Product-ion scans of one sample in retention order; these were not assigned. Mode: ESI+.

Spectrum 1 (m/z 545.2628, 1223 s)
527.264=8%
406.276=20%
405.275=100%
405.235=10%
226.955=10%
216.924=28%
161.009=7%
158.962=12%
140.065=8%
129.088=6%

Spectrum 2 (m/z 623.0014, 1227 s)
558.017=35%
541.006=14%
540.005=100%
477.988=47%
475.993=38%
455.985=27%
415.968=17%
413.972=25%
393.969=28%
353.957=12%

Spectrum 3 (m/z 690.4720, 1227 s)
551.496=12%
550.490=30%
549.486=100%
547.473=5%
311.276=5%
237.223=9%
219.211=4%
177.161=4%
140.065=5%
120.971=4%

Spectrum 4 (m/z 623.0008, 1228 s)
558.016=32%
541.005=10%
540.005=100%
477.989=37%
475.994=21%
455.987=22%
415.973=22%
413.976=16%
393.971=21%
373.965=10%

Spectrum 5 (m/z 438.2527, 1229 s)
399.794=9%
396.207=14%
293.197=9%
292.188=44%
250.936=12%
206.110=11%
185.069=9%
184.058=61%
166.049=30%
147.091=100%

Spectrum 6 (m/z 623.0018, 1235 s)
558.016=43%
541.005=15%
540.006=100%
477.988=38%
475.992=29%
455.985=26%
413.976=21%
393.969=26%
331.953=13%
289.943=14%

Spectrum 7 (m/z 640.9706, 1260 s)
622.016=33%
602.031=100%
529.359=27%
503.910=30%
479.850=31%
436.728=32%
417.709=33%
394.833=38%
334.811=28%
133.969=35%

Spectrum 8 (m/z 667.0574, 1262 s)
623.993=4%
622.998=17%
621.998=100%
568.807=3%
557.990=5%
539.982=17%
353.919=3%
333.928=3%
229.979=3%
168.917=3%

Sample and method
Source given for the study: Colostethus panamansis
MS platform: maXis
Sample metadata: setting: ventral skin; extract: ethyl acetate; medium: R2A broth
Dataset: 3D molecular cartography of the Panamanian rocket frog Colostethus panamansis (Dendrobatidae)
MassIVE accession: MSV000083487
